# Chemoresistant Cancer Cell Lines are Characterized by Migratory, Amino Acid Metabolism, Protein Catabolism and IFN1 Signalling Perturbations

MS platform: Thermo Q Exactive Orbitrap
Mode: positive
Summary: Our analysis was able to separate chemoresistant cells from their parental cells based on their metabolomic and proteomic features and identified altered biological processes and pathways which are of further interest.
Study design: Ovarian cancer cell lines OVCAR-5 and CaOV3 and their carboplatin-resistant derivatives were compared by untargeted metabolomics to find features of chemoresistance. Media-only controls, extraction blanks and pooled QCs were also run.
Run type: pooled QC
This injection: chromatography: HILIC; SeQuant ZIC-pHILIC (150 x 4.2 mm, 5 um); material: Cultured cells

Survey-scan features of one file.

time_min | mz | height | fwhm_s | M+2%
10.09 | 132.9647 | 1.0e6 | 25 | -
10.11 | 312.1112 | 2.4e6 | 14 | -
10.11 | 235.9256 | 1.2e6 | 9 | -
10.11 | 95.0605 | 8.1e5 | 6 | -
10.12 | 205.1184 | 2.2e6 | 11 | -
10.12 | 285.8166 | 1.2e6 | 14 | -
10.12 | 203.0815 | 1.0e6 | 9 | -
10.14 | 239.1997 | 1.5e6 | 10 | -
10.14 | 459.1905 | 1.1e6 | 11 | -
10.15 | 239.1471 | 2.7e6 | 6 | -
10.15 | 208.0986 | 1.6e6 | 9 | -
10.15 | 103.9588 | 9.9e5 | 28 | -
10.17 | 343.1894 | 4.6e6 | 12 | -
10.17 | 159.0651 | 1.6e6 | 10 | -
10.17 | 144.9352 | 1.1e6 | 15 | -
10.17 | 204.1554 | 1.0e6 | 5 | -
10.18 | 339.1391 | 2.0e6 | 8 | -
10.18 | 976.3813 | 1.2e6 | 5 | -
10.20 | 322.1658 | 1.1e6 | 7 | -
10.21 | 350.1918 | 4.1e6 | 7 | -
10.21 | 131.3367 | 1.3e6 | 4 | -
10.23 | 85.0283 | 1.8e6 | 20 | -
10.23 | 504.3271 | 1.7e6 | 6 | -
10.24 | 300.0199 | 2.2e6 | 9 | -
10.24 | 237.0485 | 1.9e6 | 15 | -
10.24 | 432.1148 | 1.4e6 | 7 | -
10.24 | 562.2095 | 1.3e6 | 7 | -
10.24 | 263.1963 | 1.1e6 | 8 | -
10.26 | 377.2176 | 5.0e6 | 21 | -
10.26 | 235.0502 | 3.9e6 | 13 | -
10.26 | 433.1128 | 1.7e6 | 9 | -
10.26 | 205.1172 | 1.6e6 | 8 | -
10.27 | 540.1181 | 4.2e6 | 16 | -
10.27 | 455.2047 | 4.1e6 | 8 | 51
10.27 | 776.2147 | 1.6e6 | 7 | -
10.27 | 693.3024 | 1.6e6 | 9 | -
10.29 | 373.2077 | 1.0e6 | 10 | -
10.30 | 326.1083 | 4.0e6 | 10 | -
10.30 | 584.4373 | 2.6e6 | 27 | -
10.30 | 431.1145 | 2.6e6 | 11 | -
10.30 | 777.2150 | 1.7e6 | 33 | -
10.30 | 455.1523 | 9.9e5 | 7 | -
10.32 | 453.1530 | 2.2e6 | 9 | -
10.32 | 373.1993 | 2.0e6 | 18 | -
10.32 | 86.0990 | 1.2e6 | 18 | -
10.32 | 92.0583 | 1.1e6 | 51 | -
10.33 | 132.0600 | 5.2e6 | 5 | -
10.33 | 138.1158 | 1.9e6 | 14 | -
10.33 | 392.1481 | 1.8e6 | 11 | -
10.33 | 192.0655 | 1.6e6 | 9 | -
10.33 | 405.8066 | 1.3e6 | 9 | -
10.33 | 779.2120 | 1.2e6 | 8 | -
10.33 | 810.6063 | 1.0e6 | 7 | -
10.35 | 132.1255 | 2.3e6 | 14 | -
10.35 | 976.3859 | 1.2e6 | 5 | -
10.36 | 92.1103 | 2.6e6 | 19 | -
10.38 | 130.0590 | 2.8e6 | 14 | -
10.38 | 239.2018 | 2.0e6 | 7 | -
10.39 | 447.1907 | 2.2e6 | 16 | -
10.41 | 132.0851 | 4.8e6 | 7 | -
10.42 | 130.0631 | 2.0e6 | 7 | -
10.42 | 130.0335 | 2.0e6 | 19 | -
10.44 | 130.0399 | 3.6e6 | 13 | -
10.44 | 130.0113 | 1.6e6 | 16 | -
10.44 | 130.0907 | 1.2e6 | 8 | -
10.45 | 262.0909 | 1.9e6 | 17 | -
10.45 | 139.0979 | 1.7e6 | 15 | -
10.45 | 186.1123 | 1.4e6 | 8 | -
10.47 | 954.4012 | 3.1e6 | 20 | -
10.47 | 131.0477 | 2.2e6 | 16 | -
10.48 | 147.0764 | 2.1e6 | 15 | -
10.48 | 194.0847 | 1.6e6 | 11 | -
10.50 | 141.0660 | 2.0e6 | 17 | -
10.50 | 834.8534 | 1.9e6 | 9 | -
10.50 | 277.0622 | 1.8e6 | 17 | -
10.50 | 241.1539 | 1.6e6 | 16 | -
10.50 | 325.8483 | 1.5e6 | 8 | -
10.50 | 141.1137 | 1.2e6 | 10 | -
10.50 | 263.0836 | 1.1e6 | 11 | -
10.50 | 123.0552 | 1.0e6 | 11 | -
10.50 | 113.1072 | 8.9e5 | 11 | -
10.51 | 239.0145 | 2.4e6 | 6 | -
10.51 | 1192.4994 | 1.5e6 | 11 | -
10.53 | 248.1494 | 4.1e6 | 12 | -
10.53 | 130.0421 | 2.9e6 | 11 | -
10.53 | 145.0284 | 8.7e5 | 6 | -
10.54 | 400.1749 | 1.9e6 | 5 | -
10.54 | 779.2128 | 1.2e6 | 7 | -
10.56 | 88.0756 | 1.9e6 | 20 | -
10.57 | 834.3509 | 2.1e6 | 13 | -
10.57 | 145.0019 | 1.2e6 | 16 | -
10.59 | 955.3985 | 1.9e6 | 13 | -
10.59 | 106.0864 | 1.2e6 | 14 | -
10.62 | 256.1325 | 2.6e6 | 17 | -
10.62 | 847.3981 | 2.3e6 | 11 | -
10.62 | 451.1971 | 1.3e6 | 16 | -
10.62 | 119.3000 | 1.1e6 | 8 | -
10.63 | 152.0375 | 2.3e6 | 18 | -
10.63 | 342.0539 | 2.3e6 | 28 | -
10.66 | 284.1635 | 2.3e6 | 18 | -
10.66 | 147.9782 | 1.6e6 | 14 | -
10.66 | 599.4014 | 1.5e6 | 11 | -
10.68 | 356.1847 | 5.5e6 | 13 | -
10.68 | 846.3978 | 5.4e6 | 12 | -
10.68 | 608.2996 | 3.5e6 | 15 | -
10.68 | 681.5154 | 1.5e6 | 7 | -
10.69 | 450.1939 | 5.3e6 | 23 | -
10.69 | 239.2021 | 4.2e6 | 5 | -
10.69 | 99.0920 | 4.1e6 | 24 | -
10.69 | 118.0689 | 3.1e6 | 5 | -
10.69 | 146.9866 | 1.8e6 | 11 | -
10.69 | 92.5491 | 1.5e6 | 15 | -
10.69 | 344.0523 | 1.4e6 | 10 | -
10.71 | 132.1219 | 5.3e6 | 5 | -
10.71 | 239.0021 | 2.5e6 | 5 | -
10.71 | 212.0848 | 1.9e6 | 27 | -
10.72 | 132.1418 | 4.3e6 | 6 | -
10.72 | 118.1194 | 3.7e6 | 7 | -
10.74 | 144.9703 | 2.3e6 | 7 | -
10.75 | 118.0982 | 5.3e6 | 10 | -
10.75 | 132.0606 | 4.5e6 | 8 | -
10.75 | 326.1087 | 3.5e6 | 10 | -
10.75 | 431.1140 | 2.4e6 | 13 | -
10.75 | 320.1820 | 1.8e6 | 14 | -
10.75 | 514.3127 | 1.6e6 | 12 | -
10.75 | 132.8725 | 1.2e6 | 11 | -
10.77 | 118.0518 | 3.7e6 | 6 | -
10.77 | 235.0502 | 3.2e6 | 11 | -
10.77 | 92.1104 | 2.1e6 | 11 | -
10.77 | 174.1237 | 1.8e6 | 22 | -
10.77 | 92.0585 | 1.1e6 | 31 | -
10.78 | 119.0834 | 4.9e6 | 12 | -
10.78 | 538.1191 | 3.8e6 | 16 | -
10.78 | 455.2057 | 3.5e6 | 9 | 46
10.78 | 540.1192 | 3.5e6 | 14 | -
10.78 | 237.0486 | 1.8e6 | 10 | -
10.78 | 239.2069 | 1.7e6 | 5 | -
10.78 | 118.7372 | 1.1e6 | 8 | -
10.78 | 239.1971 | 1.0e6 | 8 | -
10.80 | 173.1285 | 5.3e6 | 16 | -
10.80 | 223.0326 | 2.6e6 | 15 | -
10.80 | 358.2697 | 2.4e6 | 23 | -
10.80 | 542.1165 | 1.8e6 | 12 | -
10.80 | 300.0196 | 1.6e6 | 5 | -
10.80 | 115.0754 | 1.5e6 | 6 | -
10.80 | 562.2089 | 1.5e6 | 9 | -
10.80 | 693.3026 | 1.4e6 | 6 | -
10.80 | 309.9674 | 1.4e6 | 10 | -
10.80 | 451.1975 | 1.3e6 | 10 | -
10.81 | 263.1963 | 3.1e6 | 10 | -
10.81 | 299.1385 | 2.7e6 | 6 | -
10.81 | 432.1149 | 1.7e6 | 12 | -
10.81 | 311.9657 | 1.4e6 | 14 | -
10.81 | 144.9993 | 1.3e6 | 11 | -
10.83 | 189.0871 | 4.8e6 | 25 | -
10.83 | 118.1216 | 3.5e6 | 7 | -
10.83 | 777.2152 | 1.7e6 | 8 | -
10.84 | 543.1140 | 3.0e6 | 14 | -
10.84 | 695.3001 | 1.4e6 | 5 | -
10.86 | 541.1157 | 4.4e6 | 19 | -
10.86 | 132.0627 | 4.3e6 | 12 | -
10.86 | 975.3813 | 3.7e6 | 11 | -
10.86 | 144.9938 | 2.0e6 | 4 | -
10.86 | 405.8058 | 1.3e6 | 8 | -
10.86 | 504.3270 | 1.1e6 | 13 | -
10.87 | 118.1033 | 3.7e6 | 9 | -
10.89 | 144.9355 | 1.1e6 | 38 | -
10.90 | 132.1396 | 2.3e6 | 14 | -
10.92 | 102.0663 | 1.0e6 | 6 | -
10.93 | 180.1156 | 3.2e6 | 13 | -
10.93 | 132.0641 | 1.5e6 | 5 | -
10.93 | 710.2732 | 1.4e6 | 7 | -
10.93 | 342.1692 | 1.1e6 | 9 | -
10.93 | 238.9147 | 1.0e6 | 38 | -
10.95 | 144.9727 | 2.1e6 | 41 | -
10.95 | 512.1084 | 9.7e5 | 6 | -
10.95 | 515.1574 | 9.6e5 | 7 | -
10.95 | 145.0297 | 9.5e5 | 21 | -
10.96 | 160.1081 | 1.3e6 | 11 | -
10.96 | 191.1028 | 1.2e6 | 9 | -
10.96 | 324.8257 | 9.0e5 | 32 | -
10.96 | 263.0832 | 7.9e5 | 11 | -
10.98 | 144.9926 | 2.6e6 | 47 | -
10.98 | 130.1592 | 1.3e6 | 56 | -
10.99 | 147.0765 | 2.8e6 | 12 | -
10.99 | 141.1136 | 1.9e6 | 62 | -
10.99 | 262.1286 | 1.6e6 | 25 | -
10.99 | 281.1423 | 1.4e6 | 21 | -
10.99 | 262.0909 | 1.3e6 | 11 | -
10.99 | 95.0605 | 1.3e6 | 34 | -
10.99 | 227.1875 | 8.1e5 | 7 | -
11.01 | 277.0619 | 3.0e6 | 15 | -
11.01 | 144.9703 | 2.6e6 | 88 | -
11.01 | 129.0659 | 2.1e6 | 12 | -
11.01 | 472.1763 | 2.0e6 | 14 | -
11.01 | 323.8505 | 1.8e6 | 62 | -
11.01 | 281.8203 | 1.7e6 | 59 | -
11.01 | 144.9595 | 1.5e6 | 16 | -
11.01 | 760.5829 | 1.3e6 | 28 | -
11.01 | 146.9683 | 1.3e6 | 20 | -
